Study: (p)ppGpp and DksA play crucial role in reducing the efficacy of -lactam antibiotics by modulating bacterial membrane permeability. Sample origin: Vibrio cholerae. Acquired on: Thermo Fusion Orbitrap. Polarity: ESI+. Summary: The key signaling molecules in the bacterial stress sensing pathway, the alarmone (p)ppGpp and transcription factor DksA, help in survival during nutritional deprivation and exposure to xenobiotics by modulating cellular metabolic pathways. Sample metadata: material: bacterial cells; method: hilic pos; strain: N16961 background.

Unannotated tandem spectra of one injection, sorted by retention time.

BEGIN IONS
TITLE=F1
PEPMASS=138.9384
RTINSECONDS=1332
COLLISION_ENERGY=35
69.034 100
94.078 32
118.123 27
END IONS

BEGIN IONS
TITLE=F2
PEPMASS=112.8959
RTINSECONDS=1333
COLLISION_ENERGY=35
112.896 100
62.946 18
80.105 18
END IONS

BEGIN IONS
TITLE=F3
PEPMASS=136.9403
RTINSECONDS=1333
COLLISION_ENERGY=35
81.070 100
122.084 46
63.064 42
END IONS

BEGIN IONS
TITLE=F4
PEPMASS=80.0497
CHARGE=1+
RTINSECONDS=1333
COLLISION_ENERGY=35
80.050 100
53.039 9
END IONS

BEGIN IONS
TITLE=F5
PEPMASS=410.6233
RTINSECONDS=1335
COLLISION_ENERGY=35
112.896 100
114.893 21
260.762 10
262.759 8
119.120 6
64.901 6
102.879 6
87.920 5
94.091 5
103.094 5
END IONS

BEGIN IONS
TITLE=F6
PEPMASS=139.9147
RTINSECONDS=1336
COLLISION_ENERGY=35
69.034 100
66.161 51
114.956 48
98.609 43
128.712 41
END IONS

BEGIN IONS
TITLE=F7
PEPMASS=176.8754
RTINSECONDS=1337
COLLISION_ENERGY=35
173.536 100
77.681 49
62.182 47
90.484 46
85.501 45
155.432 44
82.064 44
92.496 43
107.190 43
60.592 42
END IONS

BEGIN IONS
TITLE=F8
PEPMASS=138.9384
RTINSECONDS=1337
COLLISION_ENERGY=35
69.034 100
69.036 22
94.929 21
59.056 19
78.006 18
END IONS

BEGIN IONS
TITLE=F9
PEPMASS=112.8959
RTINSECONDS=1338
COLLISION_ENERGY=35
112.896 100
54.973 20
68.900 19
57.890 18
END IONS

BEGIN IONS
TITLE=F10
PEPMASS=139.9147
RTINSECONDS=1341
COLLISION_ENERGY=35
69.034 100
53.490 63
78.548 61
85.909 60
114.682 58
62.839 57
115.447 56
62.429 55
END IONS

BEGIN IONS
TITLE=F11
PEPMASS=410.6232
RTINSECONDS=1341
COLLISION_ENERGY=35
112.896 100
114.893 34
262.760 10
267.736 6
156.873 6
62.900 6
323.187 6
261.860 6
89.010 5
END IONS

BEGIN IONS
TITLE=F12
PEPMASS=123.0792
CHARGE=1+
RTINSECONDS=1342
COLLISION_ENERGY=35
82.053 100
80.050 86
54.905 52
END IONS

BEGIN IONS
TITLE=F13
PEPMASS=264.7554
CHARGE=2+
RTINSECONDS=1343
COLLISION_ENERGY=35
114.894 100
112.896 65
116.891 20
173.535 16
141.706 8
351.812 8
329.594 8
99.399 8
66.742 8
107.100 8
END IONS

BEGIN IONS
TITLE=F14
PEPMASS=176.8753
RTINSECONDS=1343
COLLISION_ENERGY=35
176.876 100
77.096 61
137.839 54
113.008 49
END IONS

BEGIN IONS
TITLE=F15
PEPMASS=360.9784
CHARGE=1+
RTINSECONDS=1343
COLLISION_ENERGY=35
116.053 100
112.896 94
360.979 57
88.022 49
94.930 12
284.265 10
354.773 10
58.021 9
62.913 7
69.078 7
END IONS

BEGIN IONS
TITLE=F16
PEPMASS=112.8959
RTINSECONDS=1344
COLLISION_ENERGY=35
112.896 100
105.869 20
58.066 16
END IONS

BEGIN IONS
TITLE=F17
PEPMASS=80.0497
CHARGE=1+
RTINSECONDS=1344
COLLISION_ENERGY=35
80.050 100
53.039 9
END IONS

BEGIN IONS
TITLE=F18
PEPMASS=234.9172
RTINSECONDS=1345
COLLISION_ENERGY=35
136.940 100
101.060 90
59.049 69
57.034 40
193.848 38
89.116 30
191.813 30
81.041 30
109.965 28
60.972 28
END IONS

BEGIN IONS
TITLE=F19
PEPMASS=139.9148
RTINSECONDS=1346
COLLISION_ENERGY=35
69.034 100
57.512 82
102.674 76
97.636 73
55.530 70
92.375 70
50.062 70
56.413 70
62.458 66
50.805 63
END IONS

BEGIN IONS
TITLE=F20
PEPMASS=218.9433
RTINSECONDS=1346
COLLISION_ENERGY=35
136.941 100
173.548 75
61.193 40
67.365 38
209.475 38
85.784 37
56.493 36
67.800 36
103.062 35
51.510 35
END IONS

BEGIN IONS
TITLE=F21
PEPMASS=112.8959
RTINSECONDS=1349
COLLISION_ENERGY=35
112.896 100
97.096 17
71.964 14
END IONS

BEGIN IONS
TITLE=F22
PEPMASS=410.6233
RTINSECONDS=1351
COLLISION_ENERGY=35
112.896 100
114.894 29
262.759 11
260.761 10
169.186 7
66.053 6
133.928 6
378.358 6
136.022 5
215.829 5
END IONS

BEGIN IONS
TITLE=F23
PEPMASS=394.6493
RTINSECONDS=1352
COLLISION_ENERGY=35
112.896 100
114.893 26
377.265 9
232.083 7
END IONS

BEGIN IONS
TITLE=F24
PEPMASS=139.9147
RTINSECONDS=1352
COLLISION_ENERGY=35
69.034 100
58.023 66
78.908 65
119.019 63
END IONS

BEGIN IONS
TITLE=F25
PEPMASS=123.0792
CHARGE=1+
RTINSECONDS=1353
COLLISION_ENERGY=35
82.053 100
80.050 97
65.944 39
54.906 39
END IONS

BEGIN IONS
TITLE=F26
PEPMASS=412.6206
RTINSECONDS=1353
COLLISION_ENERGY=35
112.896 100
114.893 64
262.759 16
264.757 11
295.713 10
247.206 10
390.757 10
305.726 9
110.843 9
194.110 9
END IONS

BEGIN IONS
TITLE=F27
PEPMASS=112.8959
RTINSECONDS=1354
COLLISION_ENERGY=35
112.896 100
61.700 17
66.058 16
68.273 16
72.359 15
71.146 14
END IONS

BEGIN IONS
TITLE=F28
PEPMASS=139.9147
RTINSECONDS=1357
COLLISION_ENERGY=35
69.034 100
63.870 72
124.559 66
54.906 58
50.278 57
END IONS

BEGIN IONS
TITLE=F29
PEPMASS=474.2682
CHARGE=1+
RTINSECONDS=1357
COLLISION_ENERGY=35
59.061 100
114.893 20
112.896 19
180.805 14
157.816 12
118.869 10
93.129 10
145.138 10
403.908 10
197.950 10
END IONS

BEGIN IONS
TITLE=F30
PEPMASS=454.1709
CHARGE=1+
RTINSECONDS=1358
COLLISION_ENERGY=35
112.896 100
114.893 43
454.173 35
365.087 26
329.930 20
65.917 18
180.168 18
END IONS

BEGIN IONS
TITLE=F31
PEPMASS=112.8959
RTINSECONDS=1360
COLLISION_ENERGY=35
112.896 100
83.966 19
97.079 17
82.044 17
END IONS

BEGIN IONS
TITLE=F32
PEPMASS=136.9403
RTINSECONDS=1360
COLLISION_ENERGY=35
81.070 100
74.982 61
125.161 57
END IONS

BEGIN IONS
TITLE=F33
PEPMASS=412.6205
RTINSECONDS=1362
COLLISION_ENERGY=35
112.896 100
114.893 65
262.758 12
143.904 11
264.757 11
59.060 10
310.872 9
64.913 9
END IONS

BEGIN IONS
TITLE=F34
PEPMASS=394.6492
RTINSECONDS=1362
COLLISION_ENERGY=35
112.896 100
377.263 21
114.893 20
85.081 7
213.151 7
239.958 7
61.954 6
84.881 6
71.903 6
END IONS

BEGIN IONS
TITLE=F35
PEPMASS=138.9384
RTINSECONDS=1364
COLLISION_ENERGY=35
69.034 100
56.013 33
65.983 30
97.911 27
114.144 26
END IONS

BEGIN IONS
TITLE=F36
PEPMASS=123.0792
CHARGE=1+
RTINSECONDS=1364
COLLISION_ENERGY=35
80.050 100
82.053 97
59.969 36
END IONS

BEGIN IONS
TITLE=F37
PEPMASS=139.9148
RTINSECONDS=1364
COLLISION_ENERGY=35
69.034 100
110.696 91
109.846 89
73.377 79
95.180 78
98.321 73
123.242 70
50.226 68
71.175 68
END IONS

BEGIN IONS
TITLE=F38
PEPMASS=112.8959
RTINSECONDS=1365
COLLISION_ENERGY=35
112.896 100
70.550 17
75.249 16
98.596 15
65.721 14
53.711 14
89.868 14
END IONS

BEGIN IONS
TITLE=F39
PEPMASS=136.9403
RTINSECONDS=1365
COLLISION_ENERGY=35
81.070 100
100.057 60
END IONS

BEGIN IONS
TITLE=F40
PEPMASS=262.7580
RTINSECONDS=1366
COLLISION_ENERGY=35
112.896 100
114.893 53
59.049 7
86.946 4
194.136 4
132.031 3
93.986 3
87.948 3
END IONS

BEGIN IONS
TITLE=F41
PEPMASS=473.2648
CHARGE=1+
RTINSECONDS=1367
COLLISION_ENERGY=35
59.061 100
114.893 24
112.896 21
149.176 10
55.062 10
108.973 9
262.759 9
81.102 9
50.051 8
253.074 8
END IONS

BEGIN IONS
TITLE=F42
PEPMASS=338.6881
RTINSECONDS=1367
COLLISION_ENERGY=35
112.896 100
114.894 93
116.891 10
65.955 7
173.118 7
216.271 7
END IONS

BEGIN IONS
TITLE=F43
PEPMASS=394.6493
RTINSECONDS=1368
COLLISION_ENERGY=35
112.896 100
114.893 23
377.265 19
357.174 8
230.286 7
57.070 7
61.921 7
88.995 6
79.908 6
117.937 6
END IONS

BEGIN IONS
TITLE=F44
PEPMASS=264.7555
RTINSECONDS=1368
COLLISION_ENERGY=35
114.893 100
112.896 53
116.891 21
149.990 15
149.998 14
145.133 12
149.976 12
221.875 12
150.005 12
242.805 12
END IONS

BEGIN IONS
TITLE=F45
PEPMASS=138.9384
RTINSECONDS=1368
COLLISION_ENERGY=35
69.034 100
96.397 27
57.200 23
64.520 23
71.895 23
86.567 22
57.405 21
92.246 21
57.240 21
END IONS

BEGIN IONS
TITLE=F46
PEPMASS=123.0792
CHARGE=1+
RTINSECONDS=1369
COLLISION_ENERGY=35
82.053 100
75.966 52
80.050 44
111.927 39
107.148 35
END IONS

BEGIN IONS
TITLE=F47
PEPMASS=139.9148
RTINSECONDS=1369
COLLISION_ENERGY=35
69.034 100
72.347 43
61.516 42
62.509 35
55.724 35
51.313 34
55.501 33
END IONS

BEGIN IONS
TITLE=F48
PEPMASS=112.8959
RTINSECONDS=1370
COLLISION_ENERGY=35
112.896 100
108.454 19
110.827 19
54.258 19
87.428 19
90.193 17
END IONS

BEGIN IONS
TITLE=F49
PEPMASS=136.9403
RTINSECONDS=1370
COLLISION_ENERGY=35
81.070 100
95.086 70
73.966 68
68.027 63
END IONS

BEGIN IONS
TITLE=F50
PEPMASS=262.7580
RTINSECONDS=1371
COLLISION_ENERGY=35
112.896 100
114.893 51
59.049 12
65.993 4
147.988 4
77.063 4
78.093 3
77.077 3
END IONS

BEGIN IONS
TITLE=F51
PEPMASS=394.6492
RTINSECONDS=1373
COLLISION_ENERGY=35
112.896 100
114.893 29
377.264 20
97.015 8
60.995 8
294.831 7
51.953 7
313.268 7
69.097 7
57.933 6
END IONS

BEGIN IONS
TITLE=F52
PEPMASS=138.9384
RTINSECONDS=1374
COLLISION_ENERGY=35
69.034 100
121.040 41
58.053 27
79.082 26
52.037 23
END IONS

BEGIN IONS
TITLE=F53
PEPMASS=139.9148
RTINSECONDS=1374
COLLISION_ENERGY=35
119.526 100
69.034 94
70.771 85
112.232 81
81.678 79
79.793 74
END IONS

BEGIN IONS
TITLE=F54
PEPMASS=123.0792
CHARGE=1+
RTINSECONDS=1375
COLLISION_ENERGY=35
82.053 100
80.050 87
65.983 37
END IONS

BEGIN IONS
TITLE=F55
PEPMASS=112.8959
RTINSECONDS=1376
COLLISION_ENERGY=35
112.896 100
52.781 22
108.277 22
82.467 21
65.306 21
97.572 20
101.546 19
65.205 19
69.874 19
60.568 19
END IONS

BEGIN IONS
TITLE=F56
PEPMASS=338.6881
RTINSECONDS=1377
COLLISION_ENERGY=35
112.896 100
114.893 99
224.807 10
162.801 8
101.851 8
287.800 7
180.929 7
END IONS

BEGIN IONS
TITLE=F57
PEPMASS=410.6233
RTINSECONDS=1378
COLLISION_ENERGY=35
112.896 100
114.894 28
262.758 13
316.884 7
285.014 7
258.014 6
END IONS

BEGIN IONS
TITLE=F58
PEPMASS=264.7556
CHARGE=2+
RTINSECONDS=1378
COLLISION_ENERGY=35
114.893 100
112.896 50
116.891 10
72.626 7
68.065 7
100.454 7
56.417 6
449.921 6
71.464 6
197.786 6
END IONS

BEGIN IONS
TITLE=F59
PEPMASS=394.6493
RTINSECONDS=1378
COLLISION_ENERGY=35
112.896 100
114.893 27
377.264 11
290.122 7
192.242 6
160.096 6
94.003 6
END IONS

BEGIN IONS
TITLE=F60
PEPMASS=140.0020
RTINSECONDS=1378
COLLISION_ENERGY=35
69.034 100
85.957 52
60.478 49
61.647 48
63.190 47
63.128 47
117.606 46
87.469 45
55.564 42
78.341 40
END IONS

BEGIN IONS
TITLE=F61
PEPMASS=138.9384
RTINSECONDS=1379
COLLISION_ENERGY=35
69.034 100
73.886 69
58.921 63
END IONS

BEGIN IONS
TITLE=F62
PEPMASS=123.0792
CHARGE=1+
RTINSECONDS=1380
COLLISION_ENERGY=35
80.050 100
82.053 87
87.889 52
66.017 49
END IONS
